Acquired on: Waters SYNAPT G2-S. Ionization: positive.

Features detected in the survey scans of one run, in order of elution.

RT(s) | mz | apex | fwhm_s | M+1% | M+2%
1087 | 415.7726 | 2.1e2 | 44 | - | -
1091 | 397.8347 | 4.5e2 | 123 | - | -
1091 | 457.7627 | 4.2e2 | 31 | - | -
1091 | 408.7927 | 3.6e2 | 69 | - | -
1091 | 397.7978 | 3.5e2 | 48 | - | -
1091 | 151.9216 | 2.1e2 | 36 | - | -
1095 | 290.8583 | 7.9e2 | 33 | - | -
1095 | 453.7934 | 3.7e2 | 41 | - | -
1095 | 494.7664 | 2.2e2 | 49 | - | -
1100 | 430.2415 | 5.6e2 | 43 | - | -
1100 | 267.8736 | 3.9e2 | 28 | - | -
1100 | 234.8631 | 3.6e2 | 40 | - | -
1100 | 319.8170 | 3.4e2 | 56 | - | -
1100 | 489.7380 | 2.8e2 | 64 | - | -
1100 | 501.7652 | 2.5e2 | 48 | - | -
1103 | 331.8425 | 5.6e2 | 136 | - | -
1103 | 539.2854 | 4.6e2 | 140 | - | -
1103 | 401.8087 | 3.1e2 | 28 | - | -
1103 | 376.8536 | 2.8e2 | 36 | - | -
1103 | 432.7737 | 2.8e2 | 52 | - | -
1103 | 621.6836 | 2.1e2 | 36 | - | -
1106 | 560.2638 | 1.3e3 | 28 | 24 | -
1106 | 552.7450 | 6.7e2 | 36 | - | -
1106 | 309.8633 | 5.7e2 | 40 | - | -
1106 | 409.8107 | 4.9e2 | 48 | - | -
1106 | 275.8898 | 4.3e2 | 56 | - | -
1106 | 456.7547 | 3.9e2 | 72 | - | -
1106 | 375.8140 | 3.3e2 | 108 | - | -
1106 | 371.8320 | 3.0e2 | 64 | - | -
1106 | 592.2059 | 2.5e2 | 44 | - | -
1106 | 466.7422 | 2.4e2 | 23 | - | -
1106 | 518.7415 | 2.3e2 | 28 | - | -
1106 | 464.0775 | 2.1e2 | 16 | - | -
1106 | 491.7780 | 2.1e2 | 36 | - | -
1111 | 365.1043 | 1.1e3 | 164 | - | -
1111 | 396.7859 | 4.6e2 | 31 | - | -
1111 | 411.7605 | 3.8e2 | 81 | - | -
1111 | 377.8452 | 3.4e2 | 41 | - | -
1111 | 509.7501 | 3.4e2 | 87 | - | -
1111 | 442.7927 | 2.7e2 | 35 | - | -
1111 | 172.8621 | 2.1e2 | 20 | - | -
1115 | 313.8832 | 5.1e2 | 56 | - | -
1115 | 297.8346 | 3.6e2 | 48 | - | -
1115 | 302.0777 | 3.6e2 | 76 | - | -
1115 | 524.7450 | 2.3e2 | 31 | - | -
1119 | 385.8460 | 7.3e2 | 33 | - | -
1119 | 401.8035 | 7.0e2 | 41 | - | -
1119 | 470.7911 | 6.2e2 | 36 | - | -
1119 | 576.2389 | 5.2e2 | 28 | - | -
1119 | 314.8754 | 4.8e2 | 64 | - | -
1119 | 418.7757 | 4.4e2 | 104 | - | -
1119 | 389.8125 | 4.3e2 | 40 | - | -
1119 | 363.8170 | 4.2e2 | 72 | - | -
1119 | 348.8889 | 3.9e2 | 33 | - | -
1119 | 486.7631 | 3.8e2 | 52 | - | -
1119 | 552.7538 | 3.5e2 | 31 | - | -
1119 | 456.7687 | 3.1e2 | 23 | - | -
1119 | 359.8345 | 2.9e2 | 52 | - | -
1119 | 507.7456 | 2.9e2 | 36 | - | -
1119 | 393.8181 | 2.8e2 | 36 | - | -
1119 | 364.1202 | 2.6e2 | 43 | - | -
1119 | 333.8249 | 2.5e2 | 44 | - | -
1119 | 454.7935 | 2.5e2 | 33 | - | -
1119 | 296.8367 | 2.2e2 | 61 | - | -
1123 | 613.1566 | 4.6e2 | 69 | - | -
1123 | 308.8644 | 4.5e2 | 31 | - | -
1123 | 447.8051 | 3.9e2 | 44 | - | -
1123 | 395.7975 | 3.7e2 | 43 | - | -
1123 | 664.1713 | 3.6e2 | 89 | - | -
1123 | 262.8649 | 3.4e2 | 41 | - | -
1123 | 425.7999 | 3.3e2 | 48 | - | -
1123 | 484.7618 | 3.0e2 | 36 | - | -
1123 | 368.8330 | 2.9e2 | 49 | - | -
1123 | 323.8373 | 2.8e2 | 51 | - | -
1123 | 531.7625 | 2.8e2 | 25 | - | -
1123 | 459.8036 | 2.2e2 | 31 | - | -
1123 | 435.7912 | 2.1e2 | 69 | - | -
1123 | 439.8060 | 1.7e2 | 31 | - | -
1128 | 309.8536 | 4.9e2 | 80 | - | -
1128 | 410.8219 | 3.2e2 | 33 | - | -
1128 | 437.7851 | 2.7e2 | 28 | - | -
1128 | 308.8566 | 2.2e2 | 23 | - | -
1131 | 328.8789 | 4.7e2 | 49 | - | -
1131 | 357.8092 | 4.3e2 | 23 | - | -
1131 | 475.8075 | 3.7e2 | 112 | - | -
1131 | 481.2798 | 3.3e2 | 76 | - | -
1131 | 312.8394 | 3.1e2 | 48 | - | -
1131 | 391.8219 | 3.0e2 | 40 | - | -
1131 | 373.8119 | 2.8e2 | 71 | - | -
1131 | 464.7754 | 2.5e2 | 61 | - | -
1131 | 270.9139 | 2.4e2 | 72 | - | -
1131 | 472.7590 | 2.3e2 | 36 | - | -
1131 | 361.8361 | 2.1e2 | 40 | - | -
1131 | 371.8202 | 2.1e2 | 40 | - | -
1134 | 439.7920 | 5.3e2 | 112 | - | -
1134 | 386.8055 | 5.2e2 | 76 | - | -
1134 | 269.9100 | 4.6e2 | 28 | - | -
1134 | 412.7590 | 4.0e2 | 59 | - | -
1134 | 314.8783 | 3.6e2 | 20 | - | -
1134 | 281.8606 | 2.9e2 | 36 | - | -
1134 | 368.8180 | 2.6e2 | 31 | - | -
1134 | 338.8453 | 2.6e2 | 25 | - | -
1134 | 402.7734 | 2.5e2 | 48 | - | -
1134 | 427.7655 | 2.5e2 | 36 | - | -
1134 | 278.9092 | 1.5e2 | 36 | - | -
1139 | 360.8858 | 6.3e2 | 79 | - | -
1139 | 470.7978 | 5.1e2 | 104 | - | -
1139 | 407.7913 | 4.7e2 | 71 | - | -
1139 | 355.0704 | 4.0e2 | 172 | - | -
1139 | 291.8560 | 3.7e2 | 33 | - | -
1139 | 426.7862 | 3.3e2 | 64 | - | -
1139 | 393.8255 | 3.3e2 | 23 | - | -
1139 | 309.9362 | 3.3e2 | 172 | - | -
1139 | 501.7704 | 3.2e2 | 23 | - | -
1139 | 377.8522 | 3.1e2 | 80 | - | -
1139 | 336.8579 | 3.0e2 | 76 | - | -
1139 | 341.8241 | 3.0e2 | 56 | - | -
1139 | 492.7374 | 2.6e2 | 48 | - | -
1139 | 257.8861 | 2.1e2 | 43 | - | -
1139 | 384.8554 | 1.9e2 | 51 | - | -
1143 | 379.8231 | 7.8e2 | 92 | - | -
1143 | 308.8710 | 6.7e2 | 28 | - | -
1143 | 417.7744 | 3.8e2 | 48 | - | -
1143 | 340.8344 | 3.0e2 | 61 | - | -
1143 | 325.8421 | 2.6e2 | 56 | - | -
1143 | 429.7973 | 2.0e2 | 44 | - | -
1147 | 325.8297 | 4.4e2 | 24 | - | -
1147 | 400.8012 | 4.0e2 | 80 | - | -
1147 | 492.7809 | 3.8e2 | 80 | - | -
1147 | 462.7695 | 3.2e2 | 59 | - | -
1147 | 404.8119 | 2.7e2 | 20 | - | -
1147 | 557.7179 | 2.2e2 | 44 | - | -
1151 | 288.9244 | 9.2e2 | 56 | - | -
1151 | 369.8366 | 8.7e2 | 23 | - | -
1151 | 258.8873 | 4.6e2 | 63 | - | -
1151 | 370.8318 | 3.6e2 | 79 | - | -
1151 | 251.9006 | 3.3e2 | 28 | - | -
1151 | 474.7673 | 3.3e2 | 44 | - | -
1151 | 387.8215 | 3.0e2 | 36 | - | -
1155 | 357.8356 | 4.4e2 | 41 | - | -
1155 | 301.8422 | 4.1e2 | 25 | - | -
1155 | 214.9176 | 3.5e2 | 144 | - | -
1155 | 411.7612 | 2.8e2 | 33 | - | -
1155 | 635.1386 | 2.6e2 | 28 | - | -
1155 | 421.7773 | 2.5e2 | 67 | - | -
1155 | 421.7850 | 2.4e2 | 40 | - | -
1159 | 313.8799 | 4.9e2 | 48 | - | -
1159 | 457.7612 | 4.7e2 | 25 | - | -
1159 | 408.7866 | 4.0e2 | 84 | - | -
1159 | 467.7931 | 3.8e2 | 31 | - | -
1159 | 353.8310 | 3.1e2 | 56 | - | -
1159 | 234.8612 | 2.8e2 | 20 | - | -
1159 | 424.7806 | 2.6e2 | 48 | - | -
1159 | 413.7722 | 2.0e2 | 15 | - | -
1162 | 419.7781 | 6.1e2 | 48 | - | -
1162 | 411.7941 | 5.1e2 | 28 | - | -
1162 | 262.9218 | 4.9e2 | 117 | - | -
1162 | 456.7624 | 4.9e2 | 112 | - | -
1162 | 461.7687 | 3.9e2 | 23 | - | -
1162 | 428.0349 | 3.8e2 | 276 | - | -
1162 | 352.8346 | 3.4e2 | 59 | - | -
1162 | 323.8310 | 3.4e2 | 87 | - | -
1162 | 140.9600 | 1.8e2 | 40 | - | -
1167 | 385.8090 | 5.2e2 | 20 | - | -
1167 | 538.2851 | 4.6e2 | 43 | - | -
1167 | 419.7836 | 4.3e2 | 56 | - | -
1167 | 484.1156 | 4.3e2 | 36 | - | -
1167 | 464.7730 | 3.9e2 | 56 | - | -
1167 | 479.7438 | 3.8e2 | 31 | - | -
1167 | 403.8052 | 3.8e2 | 89 | - | -
1167 | 376.8556 | 3.2e2 | 23 | - | -
1167 | 480.7794 | 3.1e2 | 52 | - | -
1167 | 415.8015 | 2.8e2 | 67 | - | -
1167 | 424.7952 | 2.7e2 | 28 | - | -
1167 | 302.8894 | 2.6e2 | 43 | - | -
1167 | 441.7959 | 2.6e2 | 56 | - | -
1167 | 471.7805 | 2.0e2 | 80 | - | -
1170 | 348.0698 | 1.1e3 | 112 | - | -
1170 | 485.7604 | 3.7e2 | 31 | - | -
1170 | 308.8563 | 2.8e2 | 31 | - | -
1170 | 489.7448 | 2.1e2 | 33 | - | -
1175 | 407.8246 | 7.2e2 | 43 | - | -
1175 | 396.7938 | 7.2e2 | 31 | - | -
1175 | 397.7940 | 5.5e2 | 79 | - | -
1175 | 375.8491 | 5.4e2 | 48 | - | -
1175 | 282.9025 | 4.3e2 | 59 | - | -
1175 | 430.9141 | 3.8e2 | 99 | - | -
1175 | 370.8268 | 3.7e2 | 72 | - | -
1175 | 353.8368 | 3.5e2 | 61 | - | -
1175 | 425.7945 | 3.5e2 | 28 | - | -
1175 | 435.7855 | 3.3e2 | 87 | - | -
1175 | 386.8414 | 3.2e2 | 35 | - | -
1175 | 484.7664 | 3.1e2 | 61 | - | -
1175 | 533.7359 | 2.6e2 | 44 | - | -
1175 | 467.7777 | 2.5e2 | 23 | - | -
1175 | 411.8229 | 2.4e2 | 31 | - | -
1175 | 445.8075 | 2.4e2 | 44 | - | -
1175 | 459.8037 | 1.8e2 | 48 | - | -
1179 | 262.8611 | 7.6e2 | 80 | - | -
1179 | 337.8559 | 5.6e2 | 67 | - | -
1179 | 311.8372 | 5.2e2 | 97 | - | -
1179 | 469.7897 | 4.6e2 | 59 | - | -
1179 | 364.8225 | 4.6e2 | 89 | - | -
1179 | 269.8750 | 3.2e2 | 61 | - | -
1179 | 403.7990 | 3.0e2 | 28 | - | -
1179 | 363.8123 | 3.0e2 | 33 | - | -
1179 | 408.8200 | 2.6e2 | 40 | - | -
1179 | 316.8682 | 2.6e2 | 48 | - | -
1179 | 439.7587 | 2.5e2 | 61 | - | -
1179 | 304.8932 | 2.4e2 | 40 | - | -
1183 | 387.8374 | 4.3e2 | 120 | - | -
1183 | 379.7886 | 3.6e2 | 107 | - | -
1183 | 319.8187 | 2.6e2 | 25 | - | -
1183 | 421.8078 | 2.3e2 | 33 | - | -
1183 | 447.7816 | 2.2e2 | 28 | - | -
1187 | 392.8132 | 7.0e2 | 36 | - | -
1187 | 424.7883 | 5.9e2 | 40 | - | -
1187 | 347.8130 | 5.2e2 | 63 | - | -
1187 | 368.8334 | 4.0e2 | 28 | - | -
1187 | 335.8250 | 3.8e2 | 20 | - | -
1187 | 330.8518 | 3.7e2 | 59 | - | -
1187 | 461.7758 | 3.2e2 | 40 | - | -
1187 | 319.8550 | 2.8e2 | 20 | - | -
1187 | 410.7968 | 2.5e2 | 44 | - | -
1187 | 465.7754 | 2.4e2 | 36 | - | -
1187 | 371.8290 | 2.3e2 | 36 | - | -
1187 | 586.7202 | 2.0e2 | 40 | - | -
1187 | 436.8131 | 1.7e2 | 25 | - | -
1190 | 367.8279 | 9.0e2 | 44 | - | -
1190 | 309.8666 | 8.6e2 | 61 | - | -
1190 | 335.8666 | 7.1e2 | 43 | - | -
1190 | 314.8787 | 4.6e2 | 89 | - | -
1190 | 387.8034 | 4.1e2 | 41 | - | -
1190 | 313.8776 | 4.0e2 | 64 | - | -
1190 | 469.7974 | 3.9e2 | 77 | - | -
1190 | 429.7649 | 3.8e2 | 28 | - | -
1190 | 537.7434 | 3.1e2 | 41 | - | -
1190 | 234.8649 | 2.9e2 | 43 | - | -
1190 | 453.7870 | 2.6e2 | 48 | - | -
1190 | 480.2811 | 2.4e2 | 33 | - | -
1190 | 318.8483 | 2.3e2 | 28 | - | -
1190 | 505.7700 | 2.2e2 | 20 | - | -
1190 | 352.8286 | 2.2e2 | 41 | - | -
1190 | 349.8457 | 2.2e2 | 44 | - | -
1190 | 467.7861 | 2.2e2 | 35 | - | -
1190 | 401.8164 | 1.9e2 | 44 | - | -
1195 | 560.2577 | 6.9e2 | 87 | - | -
1195 | 492.7757 | 4.8e2 | 56 | - | -
1195 | 348.8456 | 2.8e2 | 56 | - | -
1195 | 451.7901 | 2.8e2 | 28 | - | -
1195 | 352.8198 | 2.7e2 | 40 | - | -
1195 | 524.7521 | 2.7e2 | 40 | - | -
1195 | 405.7856 | 2.4e2 | 44 | - | -
1198 | 360.8876 | 6.0e2 | 48 | - | -
1198 | 309.8596 | 4.6e2 | 67 | - | -
1198 | 214.9161 | 3.7e2 | 25 | - | -
1198 | 195.9146 | 3.5e2 | 36 | - | -
1198 | 400.7991 | 3.3e2 | 41 | - | -
1198 | 241.8822 | 3.2e2 | 44 | - | -
1198 | 439.8002 | 3.0e2 | 72 | - | -
1198 | 501.7635 | 2.7e2 | 76 | - | -
1198 | 482.7554 | 2.3e2 | 36 | - | -
1198 | 484.1177 | 2.0e2 | 36 | - | -
1198 | 534.7346 | 1.8e2 | 16 | - | -
1203 | 334.8251 | 4.0e2 | 31 | - | -
1203 | 295.8746 | 3.6e2 | 48 | - | -
1203 | 270.9098 | 3.2e2 | 25 | - | -
1203 | 464.7410 | 3.0e2 | 108 | - | -
1203 | 402.7990 | 2.9e2 | 28 | - | -
1203 | 348.8883 | 2.8e2 | 31 | - | -
1203 | 576.2297 | 2.7e2 | 33 | - | -
1203 | 440.8226 | 2.1e2 | 40 | - | -
1203 | 454.7956 | 2.0e2 | 31 | - | -
1207 | 399.8059 | 7.7e2 | 48 | - | -
1207 | 385.8012 | 4.4e2 | 33 | - | -
1207 | 457.7690 | 3.7e2 | 61 | - | -
1207 | 474.7745 | 3.5e2 | 140 | - | -
1207 | 389.8176 | 3.4e2 | 92 | - | -
1207 | 343.8273 | 3.1e2 | 40 | - | -
1207 | 489.7736 | 2.2e2 | 72 | - | -
1211 | 408.8280 | 3.5e2 | 128 | - | -
1211 | 417.7758 | 2.9e2 | 108 | - | -
1211 | 489.7348 | 2.1e2 | 43 | - | -
1211 | 508.1018 | 1.8e2 | 33 | - | -
1215 | 354.8691 | 3.6e2 | 56 | - | -
1215 | 447.7693 | 3.6e2 | 61 | - | -
1215 | 336.8632 | 3.3e2 | 80 | - | -
1215 | 388.8296 | 3.0e2 | 76 | - | -
1215 | 389.7824 | 2.9e2 | 76 | - | -
1218 | 330.8460 | 5.8e2 | 56 | - | -
1218 | 262.8592 | 5.4e2 | 35 | - | -
1218 | 269.9113 | 5.3e2 | 56 | - | -
1218 | 258.8857 | 5.0e2 | 28 | - | -
1218 | 468.7531 | 4.4e2 | 33 | - | -
1218 | 350.8871 | 3.7e2 | 36 | - | -
1218 | 402.7732 | 3.7e2 | 48 | - | -
1218 | 424.7942 | 3.6e2 | 36 | - | -
1218 | 497.1129 | 3.2e2 | 28 | - | -
1218 | 459.7679 | 3.1e2 | 20 | - | -
1218 | 312.8359 | 2.7e2 | 76 | - | -
1218 | 382.8615 | 2.6e2 | 28 | - | -
1218 | 539.7233 | 2.3e2 | 28 | - | -
1223 | 319.8575 | 4.3e2 | 67 | - | -
1223 | 439.7855 | 4.2e2 | 33 | - | -
1223 | 576.2393 | 4.1e2 | 76 | - | -
1223 | 290.8539 | 3.9e2 | 64 | - | -
1223 | 464.7782 | 3.4e2 | 115 | - | -
1223 | 368.8270 | 3.0e2 | 33 | - | -
1223 | 351.8308 | 2.7e2 | 41 | - | -
1223 | 453.7806 | 2.6e2 | 28 | - | -
1223 | 464.0792 | 2.5e2 | 20 | - | -
1223 | 365.8362 | 2.3e2 | 56 | - | -
1223 | 391.8236 | 2.2e2 | 36 | - | -
1223 | 260.8854 | 1.7e2 | 28 | - | -
1226 | 447.8102 | 5.1e2 | 51 | - | -
1226 | 371.8276 | 4.2e2 | 77 | - | -
1226 | 397.7879 | 4.1e2 | 23 | - | -
1226 | 475.8059 | 4.1e2 | 31 | - | -
1226 | 479.7443 | 4.1e2 | 56 | - | -
1226 | 527.1586 | 3.6e2 | 48 | - | -
1226 | 373.8107 | 3.5e2 | 79 | - | -
1226 | 289.8553 | 3.4e2 | 28 | - | -
1226 | 400.8160 | 3.3e2 | 64 | - | -
1226 | 480.7846 | 2.8e2 | 28 | - | -
1226 | 251.8703 | 2.0e2 | 28 | - | -
1226 | 541.7174 | 1.7e2 | 20 | - | -
1231 | 347.8534 | 6.7e2 | 36 | - | -
1231 | 301.8479 | 6.2e2 | 51 | - | -
1231 | 295.8695 | 6.1e2 | 87 | - | -
1231 | 397.7994 | 4.8e2 | 77 | - | -
1231 | 391.8153 | 4.8e2 | 79 | - | -
1231 | 201.8883 | 3.2e2 | 25 | - | -
1231 | 297.8718 | 2.7e2 | 52 | - | -
1231 | 372.8062 | 2.2e2 | 48 | - | -
1234 | 308.8677 | 7.8e2 | 76 | - | -
1234 | 367.8253 | 5.3e2 | 31 | - | -
1234 | 324.8276 | 4.2e2 | 48 | - | -
1234 | 502.7647 | 3.9e2 | 31 | - | -
1234 | 479.7516 | 3.6e2 | 49 | - | -
1234 | 368.8358 | 3.5e2 | 48 | - | -
1234 | 382.8090 | 2.7e2 | 64 | - | -
1234 | 494.7740 | 2.6e2 | 33 | - | -
1234 | 397.8241 | 2.5e2 | 33 | - | -
1234 | 382.8307 | 2.4e2 | 31 | - | -
1239 | 401.8045 | 5.4e2 | 181 | - | -
1239 | 318.8644 | 3.7e2 | 36 | - | -
1239 | 353.8298 | 3.1e2 | 56 | - | -
1239 | 475.7716 | 2.7e2 | 108 | - | -
1239 | 439.7612 | 2.7e2 | 20 | - | -
1243 | 292.8978 | 1.1e3 | 52 | - | -
1243 | 337.8613 | 5.5e2 | 92 | - | -
1243 | 391.8100 | 4.7e2 | 127 | - | -
1243 | 262.9217 | 4.2e2 | 67 | - | -
1243 | 424.7885 | 3.9e2 | 59 | - | -
1243 | 431.8032 | 2.6e2 | 36 | - | -
1243 | 380.8284 | 2.5e2 | 31 | - | -
1243 | 384.8052 | 2.4e2 | 84 | - | -
1243 | 505.7511 | 2.2e2 | 39 | - | -
1246 | 402.8025 | 6.3e2 | 41 | - | -
1246 | 363.8648 | 5.1e2 | 95 | - | -
1246 | 275.8883 | 4.4e2 | 95 | - | -
1246 | 325.8385 | 3.8e2 | 79 | - | -
1246 | 462.7770 | 3.7e2 | 44 | - | -
1246 | 411.7913 | 3.5e2 | 52 | - | -
1246 | 257.1472 | 3.4e2 | 39 | - | -
1246 | 191.9405 | 2.9e2 | 41 | - | -
1246 | 291.8557 | 2.8e2 | 51 | - | -
1246 | 310.8567 | 2.8e2 | 25 | - | -
1246 | 363.8197 | 2.4e2 | 36 | - | -
1246 | 410.7789 | 2.1e2 | 61 | - | -
1246 | 445.8210 | 2.0e2 | 31 | - | -
1246 | 326.8650 | 2.0e2 | 44 | - | -
1251 | 335.8612 | 1.3e3 | 131 | - | -
1251 | 409.8166 | 5.3e2 | 31 | - | -
1251 | 554.2507 | 3.8e2 | 36 | 72 | -
1251 | 286.9195 | 3.5e2 | 136 | - | -
1251 | 394.7888 | 3.4e2 | 172 | - | -
1251 | 393.8169 | 2.7e2 | 31 | - | -
1254 | 296.9037 | 6.9e2 | 112 | - | -
1254 | 439.7912 | 4.6e2 | 36 | - | -
1254 | 664.1698 | 4.3e2 | 72 | - | -
1254 | 280.8680 | 3.8e2 | 24 | - | -
1254 | 257.8869 | 3.8e2 | 31 | - | -
1254 | 386.8002 | 3.1e2 | 25 | - | -
1254 | 448.7752 | 2.3e2 | 72 | - | -
1254 | 459.7958 | 2.1e2 | 48 | - | -
1259 | 412.7979 | 4.7e2 | 79 | 44 | -
1259 | 381.8254 | 3.3e2 | 44 | - | -
1259 | 485.7631 | 3.0e2 | 31 | - | -
1259 | 386.8322 | 1.9e2 | 31 | - | -
1259 | 284.9001 | 1.8e2 | 31 | - | -
1262 | 318.8503 | 7.8e2 | 43 | - | -
1262 | 324.8343 | 6.0e2 | 48 | - | -
1262 | 469.7833 | 4.0e2 | 52 | - | -
1262 | 387.8059 | 4.0e2 | 44 | - | -
1262 | 387.8338 | 4.0e2 | 168 | - | -
1262 | 364.8178 | 3.6e2 | 28 | - | -
1262 | 416.7965 | 2.5e2 | 33 | - | -
1262 | 310.8648 | 2.1e2 | 36 | - | -
1262 | 398.8193 | 1.8e2 | 28 | - | -
